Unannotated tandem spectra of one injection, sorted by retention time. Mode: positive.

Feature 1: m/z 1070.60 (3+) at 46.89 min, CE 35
mass/charge: 895.4841 1029.9767 1041.0891 1046.6223 1047.3622 1056.2299 1151.8381 1168.4888 1212.0361 1246.7086 1325.1188 1333.6379 1360.9371 1996.2118
RA: 26 34 31 27 100 37 30 25 41 29 24 26 41 23

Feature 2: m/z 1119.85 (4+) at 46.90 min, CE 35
mass/charge: 776.6825 891.7676 1073.4683 1074.4805 1203.5042 1204.4202 1259.1050 1318.6505 1319.3237 1432.6265 1461.1844 1462.0273 1527.3749 1831.6010
RA: 42 64 61 36 91 66 32 75 43 38 100 43 39 71

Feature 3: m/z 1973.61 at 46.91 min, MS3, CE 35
mass/charge: 1765.0515 1843.6316 1899.1174 1902.4387 1911.8464 1933.7688 1935.3113 1939.4412 1951.9368 1953.2380 1956.3923 1962.2830 1963.8247 1966.2642
RA: 4 4 8 35 29 6 37 39 18 5 8 100 94 4

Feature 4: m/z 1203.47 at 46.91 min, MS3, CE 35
mass/charge: 1041.4323 1073.4344
RA: 100 77

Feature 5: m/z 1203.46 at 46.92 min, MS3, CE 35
mass/charge: 426.5063 684.3951 777.5616 837.4202 905.2955 924.2820 989.2990 1056.1553 1073.5708 1074.4939 1090.6960 1120.0439 1138.2209 1171.9241
RA: 25 35 23 25 19 33 32 21 100 44 20 54 25 29

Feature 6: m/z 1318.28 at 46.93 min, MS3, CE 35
mass/charge: 577.1730 694.4036 998.6069 1058.4836 1073.4589 1100.9272 1188.1056 1203.0802 1240.5737 1254.3699 1300.5146
RA: 23 31 12 17 62 40 44 100 47 69 65

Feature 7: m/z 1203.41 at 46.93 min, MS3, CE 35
mass/charge: 581.2218 666.0366 759.0836 900.3878 950.7550 1033.5906 1052.7977 1057.5120 1073.2026 1074.8601 1106.0122 1137.7903 1146.8075 1164.7733
RA: 50 66 15 81 45 59 20 35 70 100 8 12 38 35

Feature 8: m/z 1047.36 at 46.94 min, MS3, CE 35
mass/charge: 373.3135 455.1757 740.0139 795.4905 870.5352 896.6888 908.1622 947.2220 965.6926 983.8245 988.5748 998.4429 1004.5883 1029.6685
RA: 48 19 21 30 7 13 49 38 35 100 54 76 23 48

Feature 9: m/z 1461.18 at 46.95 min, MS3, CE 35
mass/charge: 509.7062 553.2859 957.4398 1037.4950 1055.7048 1073.3383 1155.4021 1164.8706 1233.7861 1257.5393 1401.4650
RA: 11 58 27 34 92 21 9 60 33 100 46

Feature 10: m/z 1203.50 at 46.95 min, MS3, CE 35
mass/charge: 393.7669 526.0093 566.8753 899.8488 1008.4080 1033.8987 1073.6750
RA: 8 11 9 32 10 36 100

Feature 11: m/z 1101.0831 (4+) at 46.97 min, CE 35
mass/charge: 956.8524 994.0947 994.7946 997.6057 1025.8264 1070.9893 1079.2189 1324.0140 1329.4218 1426.0626 1929.2926 1933.4948 1962.6398 1983.6637
RA: 12 29 27 15 26 11 16 11 12 11 100 13 26 17

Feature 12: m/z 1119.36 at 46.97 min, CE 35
mass/charge: 776.7020 777.8828 863.2982 891.6880 930.5284 1015.2334 1034.5339 1035.6130 1047.8391 1073.5753 1074.6174 1079.5199 1090.7585 1100.4226
RA: 94 39 85 100 39 38 48 36 65 74 82 38 37 37

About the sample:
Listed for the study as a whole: food metagenome, blank sample
Acquired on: LTQ-FT (Thermo Fisher Scientific)
This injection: food: Pork sausage Vienna; organism: food metagenome
Title: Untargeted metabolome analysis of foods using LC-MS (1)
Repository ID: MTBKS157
